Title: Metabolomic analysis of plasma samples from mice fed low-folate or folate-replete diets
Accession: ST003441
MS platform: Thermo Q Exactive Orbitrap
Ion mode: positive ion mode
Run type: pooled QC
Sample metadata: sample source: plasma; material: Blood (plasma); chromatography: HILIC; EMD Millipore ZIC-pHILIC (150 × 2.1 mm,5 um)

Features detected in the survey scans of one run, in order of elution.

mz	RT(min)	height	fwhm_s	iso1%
188.004	6.45	7.7e4	17	-
157.072	6.45	7.1e4	16	-
101.071	6.45	6.0e4	13	-
150.010	6.45	5.5e4	11	-
156.066	6.45	5.0e4	7	-
170.093	6.45	4.7e4	10	-
171.101	6.45	4.3e4	7	-
113.071	6.47	1.5e5	426	-
188.078	6.47	1.4e5	17	-
133.086	6.47	9.9e4	84	-
188.001	6.47	8.8e4	18	-
336.193	6.47	8.0e4	74	-
253.180	6.47	6.5e4	236	-
89.079	6.47	5.8e4	10	-
135.107	6.49	1.3e5	19	-
271.201	6.49	9.1e4	17	-
145.084	6.49	8.2e4	18	-
257.165	6.49	7.1e4	23	-
223.096	6.49	6.3e4	13	-
190.117	6.49	5.7e4	5	-
153.066	6.51	7.3e4	44	-
424.186	6.51	6.7e4	67	-
139.018	6.51	6.4e4	28	-
245.113	6.51	6.2e4	14	-
130.032	6.51	6.2e4	5	-
332.185	6.51	5.0e4	17	-
212.138	6.51	4.7e4	6	-
188.129	6.51	4.5e4	16	-
153.102	6.51	4.2e4	17	-
380.173	6.53	8.9e4	92	-
314.179	6.53	7.6e4	48	-
210.899	6.53	6.8e4	68	-
127.075	6.53	6.5e4	17	-
212.152	6.53	5.4e4	11	-
282.119	6.55	1.5e5	23	-
212.061	6.55	1.2e5	12	-
277.180	6.55	7.0e4	50	-
192.888	6.55	6.5e4	25	-
587.307	6.55	6.0e4	19	-
338.341	6.55	5.1e4	18	-
536.165	6.55	4.8e4	16	-
145.061	6.57	8.4e4	101	-
148.087	6.57	7.9e4	20	-
234.918	6.57	7.6e4	35	-
275.164	6.57	6.7e4	14	-
139.112	6.57	5.8e4	11	-
97.101	6.57	5.0e4	7	-
153.091	6.59	7.4e4	53	-
166.053	6.59	7.0e4	26	-
168.077	6.59	6.5e4	16	-
231.170	6.61	1.8e5	22	-
186.149	6.61	6.2e4	25	-
518.901	6.61	6.1e4	16	-
244.933	6.61	6.1e4	18	-
170.081	6.61	5.6e4	8	-
147.102	6.61	5.6e4	8	-
224.128	6.61	4.7e4	32	-
486.281	6.61	4.3e4	10	-
196.072	6.63	1.7e5	13	-
519.115	6.63	1.1e5	13	-
151.087	6.63	9.9e4	35	-
126.055	6.63	8.2e4	59	-
280.162	6.63	8.2e4	6	-
177.055	6.63	7.3e4	50	-
261.160	6.63	6.1e4	7	-
237.170	6.63	5.7e4	18	-
421.321	6.63	5.5e4	7	-
238.180	6.63	4.8e4	16	-
154.098	6.63	4.1e4	7	-
189.087	6.65	2.5e5	16	-
211.069	6.65	1.9e5	13	-
147.984	6.65	1.1e5	159	-
166.117	6.65	5.3e4	23	-
125.073	6.65	5.0e4	28	-
500.890	6.65	4.9e4	10	-
189.123	6.65	4.6e4	14	-
210.186	6.65	4.5e4	7	-
130.061	6.67	1.1e5	13	-
410.183	6.67	7.4e4	17	-
212.055	6.67	7.2e4	14	-
220.133	6.67	6.3e4	41	-
194.129	6.67	5.1e4	29	-
455.180	6.69	2.0e5	13	-
161.096	6.69	1.1e5	47	-
204.087	6.69	8.9e4	23	-
208.155	6.69	7.9e4	70	-
152.071	6.69	7.1e4	16	-
335.158	6.69	6.9e4	8	-
318.300	6.69	6.9e4	19	-
211.097	6.69	6.4e4	8	-
166.144	6.69	6.3e4	28	-
173.081	6.69	6.2e4	18	-
79.021	6.69	6.1e4	11	-
315.158	6.69	6.0e4	25	-
186.076	6.69	5.6e4	13	-
168.113	6.69	4.9e4	13	-
266.075	6.71	1.2e5	16	-
172.061	6.71	8.7e4	12	-
213.146	6.71	7.6e4	13	-
228.135	6.71	6.6e4	20	-
171.100	6.71	5.8e4	11	-
185.117	6.71	5.7e4	11	-
156.110	6.71	5.5e4	16	-
185.165	6.71	5.0e4	10	-
406.222	6.73	6.0e4	23	-
90.055	6.73	5.7e4	43	-
251.185	6.73	5.7e4	29	-
197.129	6.73	4.9e4	10	-
169.134	6.75	8.5e4	46	-
452.321	6.75	6.0e4	13	-
200.129	6.75	5.8e4	34	-
150.092	6.75	4.6e4	12	-
237.911	6.77	1.6e5	123	-
119.016	6.77	1.4e5	13	-
135.107	6.77	1.4e5	22	-
198.088	6.77	1.3e5	17	-
113.107	6.77	1.1e5	14	-
268.104	6.77	8.6e4	20	-
536.166	6.77	6.3e4	19	-
211.108	6.77	5.3e4	13	-
382.200	6.77	4.9e4	7	-
305.134	6.79	3.1e5	18	-
244.079	6.79	1.1e5	22	-
229.155	6.79	8.0e4	37	-
169.097	6.79	7.4e4	43	-
212.065	6.79	6.4e4	31	-
134.081	6.79	6.1e4	25	-
369.008	6.79	6.0e4	12	-
125.036	6.79	5.9e4	29	-
227.064	6.79	5.0e4	10	-
132.066	6.79	4.0e4	5	-
114.055	6.81	1.6e5	22	-
139.044	6.81	1.3e5	7	-
150.113	6.81	1.2e5	16	-
286.076	6.81	1.1e5	12	-
175.148	6.81	9.3e4	13	-
200.164	6.81	9.1e4	58	-
139.058	6.81	7.7e4	12	-
439.210	6.81	7.7e4	49	-
216.124	6.81	7.6e4	8	-
782.567	6.81	6.7e4	24	-
124.076	6.81	5.8e4	10	-
578.273	6.81	4.8e4	7	-
71.085	6.81	4.8e4	5	-
130.032	6.81	4.4e4	12	-
176.092	6.83	8.6e4	30	-
288.144	6.83	6.7e4	10	-
93.045	6.83	6.3e4	7	-
127.087	6.83	6.2e4	19	-
257.165	6.83	5.6e4	11	-
212.178	6.85	3.0e5	10	-
291.031	6.85	1.8e5	12	-
140.048	6.85	1.5e5	14	-
413.266	6.85	8.4e4	35	-
124.039	6.85	8.1e4	46	-
169.086	6.85	7.3e4	96	-
140.959	6.85	6.5e4	13	-
241.998	6.85	6.1e4	8	-
234.089	6.85	5.7e4	13	-
151.050	6.85	4.6e4	16	-
112.076	6.85	4.4e4	5	-
261.121	6.87	2.6e5	34	-
204.135	6.87	1.8e5	12	-
834.716	6.87	1.4e5	13	-
290.035	6.87	8.9e4	26	-
422.184	6.87	8.4e4	98	-
236.081	6.87	7.9e4	25	-
395.919	6.87	7.6e4	48	-
235.169	6.87	6.9e4	28	-
181.122	6.87	6.5e4	25	-
120.056	6.87	6.3e4	37	-
180.077	6.87	6.0e4	11	-
101.071	6.87	5.8e4	19	-
358.162	6.87	5.6e4	10	-
421.173	6.89	1.0e5	25	-
396.168	6.89	8.9e4	62	-
421.200	6.89	8.5e4	102	-
834.416	6.89	7.7e4	10	-
216.095	6.89	4.7e4	8	-
388.196	6.89	4.3e4	14	-
190.107	6.91	2.0e5	151	-
159.076	6.91	1.1e5	16	-
240.096	6.91	1.0e5	12	-
188.128	6.91	8.8e4	20	-
218.936	6.91	7.5e4	25	-
275.091	6.91	6.4e4	13	-
147.081	6.91	6.0e4	37	-
140.071	6.91	5.6e4	28	-
397.915	6.91	5.5e4	14	-
113.060	6.91	5.1e4	17	-
213.146	6.91	5.0e4	8	-
184.097	6.91	4.1e4	13	-
243.134	6.93	7.6e4	31	-
144.993	6.93	7.5e4	22	-
244.932	6.93	6.1e4	23	-
198.149	6.93	5.6e4	26	-
235.075	6.93	5.5e4	20	-
185.117	6.93	5.5e4	19	-
452.322	6.93	5.4e4	11	-
810.599	6.93	5.1e4	23	-
